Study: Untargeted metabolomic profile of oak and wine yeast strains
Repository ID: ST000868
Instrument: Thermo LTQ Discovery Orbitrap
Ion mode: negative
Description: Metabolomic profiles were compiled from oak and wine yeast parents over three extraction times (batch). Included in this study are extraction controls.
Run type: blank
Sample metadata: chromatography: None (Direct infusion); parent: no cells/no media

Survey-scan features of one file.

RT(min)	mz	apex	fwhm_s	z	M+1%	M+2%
0.14	677.498	1.7e5	8	1	40	-
0.14	294.183	1.6e5	7	-	-	-
0.14	325.185	9.8e4	6	-	-	-
0.14	451.330	9.0e4	8	-	-	-
0.14	311.169	8.7e4	6	-	-	-
0.14	271.229	8.2e4	7	-	-	-
0.14	251.096	7.4e4	6	-	-	-
0.14	157.124	6.7e4	6	-	-	-
0.14	353.201	6.0e4	8	-	-	-
0.14	213.187	4.9e4	6	-	-	-
0.14	148.989	2.8e4	4	-	-	-
0.15	96.961	2.6e5	6	-	-	-
0.15	352.225	4.8e4	8	-	-	-
0.15	680.289	4.5e4	2	-	-	-
0.15	298.944	4.0e4	5	-	-	-
0.15	129.093	3.9e4	6	-	-	-
0.15	253.218	2.9e4	3	-	-	-
0.15	66.085	2.2e4	6	-	-	-
0.16	199.171	5.5e4	8	-	-	-
0.17	76.970	1.1e6	19	-	-	-
0.17	339.201	5.6e4	5	-	-	-
0.17	136.984	4.3e4	3	-	-	-
0.17	90.986	4.0e4	5	-	-	-
0.17	318.121	2.4e4	4	-	-	-
0.18	108.997	2.6e5	7	-	-	-
0.18	113.059	4.0e4	7	-	-	-
0.18	151.044	4.0e4	7	-	-	-
0.18	242.948	3.8e4	5	-	-	-
0.18	216.922	3.5e4	7	-	-	-
0.19	168.964	6.4e4	5	-	-	-
0.19	257.241	5.2e4	6	-	-	-
0.20	138.942	4.8e4	16	-	-	-
0.22	400.870	3.9e4	5	-	-	-
0.22	60.993	3.2e4	3	-	-	-
0.23	783.207	4.1e4	6	-	-	-
0.23	216.006	2.7e4	3	-	-	-
0.23	292.892	4.0e4	6	-	-	-
0.23	192.994	3.0e4	4	-	-	-
0.23	196.817	2.5e4	11	-	-	-
0.24	220.888	3.6e4	7	-	-	-
0.24	326.853	3.4e4	3	-	-	-
0.24	354.866	3.3e4	10	-	-	-
0.24	139.036	3.2e4	5	-	-	-
0.24	260.880	3.1e4	5	-	-	-
0.24	328.891	3.1e4	5	-	-	-
0.25	338.860	3.4e4	9	-	-	-
0.26	285.271	2.8e4	3	-	-	-
0.27	699.867	4.6e4	10	-	-	-
0.27	172.930	3.2e4	9	-	-	-
0.28	282.252	4.2e4	9	-	-	-
0.28	270.881	3.4e4	6	-	-	-
0.28	66.086	2.5e4	6	-	-	-
0.29	288.896	3.6e4	5	-	-	-
0.29	145.105	2.6e4	5	-	-	-
0.32	318.121	2.8e4	8	-	-	-
0.33	94.981	3.1e6	19	-	-	-
0.33	216.005	6.4e4	10	-	-	-
0.33	219.068	5.0e4	20	-	-	-
0.33	298.914	4.3e4	12	-	-	-
0.33	326.852	3.9e4	2	-	-	-
0.34	192.904	2.9e4	7	-	-	-
0.35	336.899	3.6e4	10	-	-	-
0.35	178.963	3.2e4	4	-	-	-
0.35	416.843	2.8e4	6	-	-	-
0.36	66.086	2.4e4	7	-	-	-
0.36	183.026	4.9e4	4	-	-	-
0.38	321.211	4.3e4	19	-	-	-
0.38	400.869	3.8e4	2	-	-	-
0.38	195.798	3.3e4	3	-	-	-
0.39	236.987	3.9e4	6	-	-	-
0.40	195.806	5.9e4	8	-	-	-
0.42	76.970	9.5e5	2	-	-	-
0.44	292.954	4.7e4	19	-	-	-
0.44	157.124	3.6e4	18	-	-	-
0.44	783.210	3.6e4	5	-	-	-
0.44	197.012	2.7e4	4	-	-	-
0.45	94.981	3.1e6	6	-	-	-
0.45	350.871	5.8e4	17	-	-	-
0.45	699.845	4.1e4	2	-	-	-
0.45	214.915	3.7e4	4	-	-	-
0.45	278.923	2.7e4	5	-	-	-
0.45	326.852	3.8e4	8	-	-	-
0.45	173.958	3.3e4	10	-	-	-
0.49	94.981	3.0e6	3	-	-	-
0.49	216.923	4.6e4	6	-	-	-
0.49	76.970	9.8e5	9	-	-	-
0.49	144.976	9.7e4	4	-	-	-
0.49	182.932	3.9e4	14	-	-	-
0.49	270.881	3.9e4	7	-	-	-
0.49	318.888	3.2e4	3	-	-	-
0.50	220.888	5.4e4	13	-	-	-
0.50	139.036	3.9e4	16	-	-	-
0.50	157.064	3.1e4	3	-	-	-
0.50	196.865	2.8e4	12	-	-	-
0.51	178.963	3.6e4	6	-	-	-
0.51	317.829	2.4e4	4	-	-	-
0.52	225.008	5.9e4	17	-	-	-
0.52	318.121	4.2e4	8	-	-	-
0.52	295.265	2.6e4	6	-	-	-
0.53	486.005	4.7e4	4	-	-	-
0.53	439.274	3.1e4	8	-	-	-
0.54	680.285	4.3e4	7	-	-	-
0.54	328.892	2.9e4	2	-	-	-
0.55	116.963	6.4e4	18	-	-	-
0.55	314.874	3.2e4	4	-	-	-
0.55	75.963	2.6e4	3	-	-	-
0.56	241.218	3.0e4	4	-	-	-
0.56	279.164	2.9e4	3	-	-	-
0.57	87.517	2.7e4	7	-	-	-
0.58	260.880	3.4e4	7	-	-	-
0.59	198.955	2.8e4	5	-	-	-
0.60	399.748	3.9e4	4	-	-	-
0.61	195.802	6.9e4	7	-	-	-
0.62	76.970	1.0e6	4	-	-	-
0.62	79.958	4.7e4	14	-	-	-
0.62	298.962	3.4e4	3	-	-	-
0.63	699.867	4.1e4	4	-	-	-
0.63	783.224	4.0e4	11	-	-	-
0.63	292.954	2.9e4	5	-	-	-
0.63	357.074	2.9e4	3	-	-	-
0.65	486.020	5.0e4	4	-	-	-
0.65	236.987	3.6e4	12	-	-	-
0.65	258.894	3.3e4	5	-	-	-
0.67	94.981	3.1e6	6	-	-	-
0.67	60.993	4.2e4	6	-	-	-
0.67	400.869	4.1e4	9	-	-	-
0.67	360.888	3.6e4	6	-	-	-
0.67	145.105	3.5e4	4	-	-	-
0.67	326.852	4.0e4	4	-	-	-
0.67	195.940	3.6e4	2	-	-	-
0.67	96.985	2.6e4	6	-	-	-
0.69	241.218	3.2e4	4	-	-	-
0.69	79.958	3.0e4	2	-	-	-
0.71	66.085	2.8e4	4	-	-	-
0.71	76.963	2.5e4	3	-	-	-
